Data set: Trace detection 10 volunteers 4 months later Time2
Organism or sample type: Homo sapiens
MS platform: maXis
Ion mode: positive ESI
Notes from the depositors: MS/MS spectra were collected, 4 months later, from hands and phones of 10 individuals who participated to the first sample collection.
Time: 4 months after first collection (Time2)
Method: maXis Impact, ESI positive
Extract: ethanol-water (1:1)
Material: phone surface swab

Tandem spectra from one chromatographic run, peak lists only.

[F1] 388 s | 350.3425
strong (>30%): 350.342
medium (5-30%): 347.910 347.784 347.276 334.323 333.227 323.351 322.321 321.319 310.235 264.247 263.090 231.100 204.002 201.112 198.177 190.110 180.066 179.183 175.073 139.112 98.976 97.114 81.071
weak (<5%): 322.074 98.121

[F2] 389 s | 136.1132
strong (>30%): 136.112
medium (5-30%): 134.100 121.088 120.078

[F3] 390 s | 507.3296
strong (>30%): 507.331
medium (5-30%): 505.320
weak (<5%): 492.431 473.351 433.195 428.220 425.194 422.220 327.202 322.242 295.016 292.210 257.184 243.116 234.117 223.128 221.141 215.098 211.115 188.110 171.064 166.090 163.151 151.131 135.081 133.090 131.070 122.104

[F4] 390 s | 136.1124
strong (>30%): 136.112
medium (5-30%): 114.096

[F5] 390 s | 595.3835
strong (>30%): 595.382
medium (5-30%): 593.352 592.310 574.342 573.674 569.235 563.864 563.355 547.131 541.320 526.042 443.246 441.672 441.195 415.739 404.294 393.140 291.153 287.156 264.040 245.152 229.132 223.098 213.115 197.114 195.802 195.135 117.100

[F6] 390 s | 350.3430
strong (>30%): 350.343
medium (5-30%): 348.200 335.174 333.322 322.329 321.330 309.194 303.291 302.242 293.211 292.125 268.936 268.124 237.185 237.099 235.203 224.140 219.213 219.174 208.170 203.178 196.170 185.089 179.077 125.091 111.083 107.081 100.072

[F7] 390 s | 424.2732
strong (>30%): 424.272
medium (5-30%): 422.253 407.305 406.217 402.675 399.729 386.292 386.190 385.174 383.182 380.385 380.249 370.310 353.250 324.323 307.253 270.204 241.099 239.236 233.132 225.110 217.155 212.114 204.141 203.175 189.164 178.178 133.081

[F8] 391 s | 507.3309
strong (>30%): 507.330
medium (5-30%): 505.322 475.312
weak (<5%): 505.250 482.684 444.327 441.237 426.200 423.231 421.221 409.304 384.198 375.217 327.264 294.214 293.206 290.209 287.153 279.701 237.151 225.041 223.099 221.132 172.063 167.110 163.108 111.120 89.070

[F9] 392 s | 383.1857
strong (>30%): 383.182
medium (5-30%): 381.254 380.748 367.336 365.222 350.253 341.213 338.335 337.225 324.329 323.259 323.186 317.218 282.280 273.248 267.128 240.121 211.132 188.987 187.137 182.075 165.089 158.956 142.941 133.104 125.097 120.089 114.090

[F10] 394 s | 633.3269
strong (>30%): 633.325
medium (5-30%): 631.411 630.382 630.291 612.752 563.859 532.852 514.373 513.378 495.341 491.239 475.323 453.337 443.070 339.252 319.238 301.181 289.119 279.129 261.150 257.152 254.164 221.114 206.168 195.058 165.127 163.151 145.098

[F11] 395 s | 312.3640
strong (>30%): 312.363
medium (5-30%): 310.349 293.257 135.116 85.101
weak (<5%): 310.378 310.305 310.221 275.239 271.271 259.087 254.034 237.120 235.129 234.224 233.235 211.184 209.110 205.095 177.125 165.158 153.087 149.134 109.101 107.081 81.085

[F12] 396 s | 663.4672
strong (>30%): 663.465
medium (5-30%): 661.363 553.510 279.704
weak (<5%): 661.415 598.386 597.610 551.307 547.337 477.330 451.251 389.235 370.275 353.183 351.248 346.216 345.968 337.279 337.111 319.224 305.207 193.119 193.080 188.123 134.086 113.025 100.083 91.049

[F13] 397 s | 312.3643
strong (>30%): 312.364
medium (5-30%): 310.345 291.173 111.081
weak (<5%): 294.207 275.282 272.259 271.272 269.246 267.167 253.118 239.138 233.111 211.130 209.122 207.052 195.063 183.205 155.177 139.112 124.089 107.966

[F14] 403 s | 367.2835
strong (>30%): 367.284
medium (5-30%): 365.745 365.266 365.233 365.131 363.995 352.241 324.318 305.208 279.156 278.186 277.217 275.206 260.087 249.060 239.114 239.074 229.024 227.055 223.144 197.158 187.145 185.136 171.101 153.050 152.047 142.941 83.083

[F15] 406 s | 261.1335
strong (>30%): 261.132
medium (5-30%): 247.094 203.138 199.069 195.093 177.130 163.148
weak (<5%): 221.105 218.768

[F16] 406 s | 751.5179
strong (>30%): 751.520
weak (<5%): 749.532 749.455 732.464 723.639 710.624 636.346 627.337 619.446 584.358 563.297 549.348 471.280 466.238 459.417 427.217 425.198 413.207 409.177 370.252 367.184 343.271 341.275 334.274 326.127 311.143 225.166 168.117

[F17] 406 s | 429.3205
strong (>30%): 429.320
medium (5-30%): 427.203 416.234 410.267 312.300 311.296 226.951 133.085
weak (<5%): 427.281 427.245 427.238 411.325 405.267 399.252 375.213 366.147 326.037 309.156 307.817 297.277 290.223 285.270 256.132 253.093 245.068 223.140 137.133 133.104

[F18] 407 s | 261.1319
strong (>30%): 261.130
medium (5-30%): 222.184 218.942 203.138 165.061 90.977
weak (<5%): 198.968 172.023

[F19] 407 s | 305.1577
strong (>30%): 305.161
medium (5-30%): 272.177 205.160 205.129 201.166 161.131 141.089
weak (<5%): 256.129

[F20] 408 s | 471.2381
strong (>30%): 471.238
medium (5-30%): 469.317 469.283 468.777 457.334 412.338 381.278 346.238 334.311 329.120 312.321 303.226 299.270 299.188 297.239 255.231 234.895 215.180 210.113 201.118 201.045 193.100 181.120 167.038 129.055 117.053 99.081 90.974

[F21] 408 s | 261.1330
strong (>30%): 261.130
medium (5-30%): 259.144 236.245 229.979 222.187 221.147 152.150 137.106

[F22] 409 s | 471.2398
strong (>30%): 471.240
medium (5-30%): 468.777 453.285 413.247 411.344 391.274 295.191 243.115 227.139 211.115 195.122 153.092 142.939 111.118
weak (<5%): 469.313 426.209 343.241 317.204 309.139 303.163 282.290 247.223 245.155 205.126 151.038 149.122 137.019 125.097

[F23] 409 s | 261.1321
strong (>30%): 261.129
medium (5-30%): 240.130 221.156 221.100 216.967 205.805 203.136 190.097 176.072 131.004
weak (<5%): 258.821

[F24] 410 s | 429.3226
strong (>30%): 429.317
medium (5-30%): 427.689 427.219 403.199 386.356 358.228 349.313 347.322 338.337 319.199 314.304 312.303 311.295 301.157 294.214 279.325 241.072 217.120 205.123 161.135 153.092 151.098 148.985 135.081 119.083 97.102 90.974 89.063

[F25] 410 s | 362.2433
strong (>30%): 362.241 360.364 268.302
medium (5-30%): 360.144 359.095 358.262 343.061 339.124 324.250 321.247 319.174 301.226 296.910 293.715 291.161 280.131 269.308 269.191 249.056 228.058 226.956 219.136 163.080 158.961 141.084 121.105 91.054 89.067

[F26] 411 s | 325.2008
strong (>30%): 325.199
medium (5-30%): 323.250 308.156 299.263 299.236 297.335 285.272 284.290 279.142 275.173 273.258 267.190 267.151 265.254 251.768 227.124 200.952 183.097 165.160 151.148 133.085 131.086 125.131 113.095 85.032
weak (<5%): 307.266 221.088 149.131

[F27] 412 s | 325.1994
strong (>30%): 325.198 323.332 323.266 323.215 307.255 296.139 285.283 267.261 137.101 116.986 109.109 99.117
medium (5-30%): 307.228 305.288 303.291 282.280 279.275 271.196 269.129 265.241 257.944 256.964 251.049 199.147 191.100 153.053 137.132 97.111

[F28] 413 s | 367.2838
strong (>30%): 365.269 365.139 325.165 323.688 294.282 289.166 264.099 177.135 102.071
medium (5-30%): 365.759 365.044 363.934 351.356 351.278 341.198 309.156 246.141 243.100 229.964 161.852 160.042 159.114

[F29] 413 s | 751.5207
strong (>30%): 751.518
medium (5-30%): 749.448
weak (<5%): 748.874 748.475 733.459 730.734 709.395 708.430 706.422 695.359 537.359 507.333 461.296 435.272 420.337 373.246 342.862 315.102 312.365 301.050 276.916 236.147 207.095 199.100 181.120 158.966 139.105 85.070

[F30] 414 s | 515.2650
strong (>30%): 515.263 435.373
medium (5-30%): 513.342 507.288 495.358 490.953 477.374 445.223 437.362 436.372 431.195 389.196 372.258 325.204 267.232 253.223 239.160 222.143 201.059 195.054 189.217 177.104 155.175 137.059 134.086 109.097 97.065 89.063

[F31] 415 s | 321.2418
strong (>30%): 321.241
medium (5-30%): 319.224 281.151 275.196 245.146 226.956 218.115 205.194 204.141 203.181 189.118 189.039 176.122 173.131 160.972 158.994 143.074 137.094 121.101 107.086 97.098 89.065 81.073
weak (<5%): 224.850

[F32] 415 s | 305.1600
strong (>30%): 305.159
medium (5-30%): 287.227 275.137 264.221 245.202 221.103 135.118
weak (<5%): 277.075 161.141

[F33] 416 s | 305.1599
strong (>30%): 305.160
medium (5-30%): 289.156 287.257 269.109 135.116 128.066 111.959

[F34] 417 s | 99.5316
strong (>30%): 98.010 88.006

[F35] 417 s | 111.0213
strong (>30%): 109.036 100.032 100.015 97.013 88.997 88.022
medium (5-30%): 109.009 108.897

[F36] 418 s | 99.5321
strong (>30%): 79.017

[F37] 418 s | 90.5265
strong (>30%): 90.528 88.023 79.012

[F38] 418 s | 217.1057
strong (>30%): 217.106 200.932 196.137 195.121 135.922 90.977
medium (5-30%): 127.918

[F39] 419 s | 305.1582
strong (>30%): 305.159
medium (5-30%): 303.284 289.169 257.123 212.241 205.856 197.035 95.091
weak (<5%): 263.200

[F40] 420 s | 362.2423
strong (>30%): 362.243
medium (5-30%): 360.725 360.368 355.224 342.707 340.680 334.205 324.088 322.278 311.182 305.148 268.295 243.202 226.947 224.012 158.959 103.073 90.977
weak (<5%): 321.239

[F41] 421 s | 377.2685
strong (>30%): 377.265
medium (5-30%): 375.706 375.247 374.893 365.226 360.170 346.686 343.691 336.253 336.169 295.262 292.260 278.182 275.031 251.149 216.923 195.132 158.986 111.116 90.977
weak (<5%): 299.105 294.934 212.853 210.268 89.059

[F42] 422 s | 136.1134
strong (>30%): 136.113
medium (5-30%): 134.088 121.087 98.032

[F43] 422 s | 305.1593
strong (>30%): 305.155
medium (5-30%): 303.201 299.363 294.138 275.080 259.090 251.080 212.227 207.037 179.063 135.113 125.097
weak (<5%): 146.089

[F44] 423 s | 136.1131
strong (>30%): 136.112
medium (5-30%): 107.050
weak (<5%): 120.080

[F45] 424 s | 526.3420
strong (>30%): 526.338
medium (5-30%): 524.315 523.827 523.355 511.367 509.368 483.384 456.317 397.234 387.023 358.220 323.273 290.199 261.150 254.145 253.207 231.173 227.127 221.188 211.082 203.169 200.126 191.188 142.938 121.101 103.053 97.069 93.074

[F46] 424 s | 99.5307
strong (>30%): 89.002 88.025

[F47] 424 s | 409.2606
strong (>30%): 409.254 394.368 376.317 348.338 223.131 185.127
medium (5-30%): 407.332 407.275 368.187 362.739 362.178 354.294 350.350 339.351 319.302 281.258 261.031 236.238 235.071 232.087 207.218 191.174 188.151 170.043 129.068 124.084 121.101 111.082

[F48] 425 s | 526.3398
strong (>30%): 526.339
medium (5-30%): 524.359 509.390 490.322 485.250 469.324 451.312 428.788 377.326 365.230 325.223 269.067 266.263 259.125 245.142 243.149 241.136 233.186 232.012 191.181 188.162 187.115 163.110 151.104 151.072 99.048 95.082 90.975

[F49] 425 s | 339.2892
strong (>30%): 339.289 207.143
medium (5-30%): 337.360 337.261 337.225 337.107 337.067 335.764 322.242 321.239 316.686 297.177 287.061 277.217 275.173 270.986 265.160 209.165 193.116 163.148 151.106 140.116 139.143 137.096 135.116 123.115 115.080 95.089

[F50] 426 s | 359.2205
strong (>30%): 359.221
medium (5-30%): 357.260 357.211 320.673 319.217 318.186 293.218 290.243 281.298 281.261 265.238 246.982 243.935 174.825 161.131 80.951
weak (<5%): 357.287

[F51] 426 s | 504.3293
strong (>30%): 504.327
medium (5-30%): 502.775 502.325 501.986 501.392 467.330 466.371 461.100 459.345 423.215 402.157 391.217 385.252 360.673 360.321 325.075 309.149 277.174 257.085 228.160 209.165 166.093 135.081 133.090 97.098
weak (<5%): 484.716 232.889 167.107
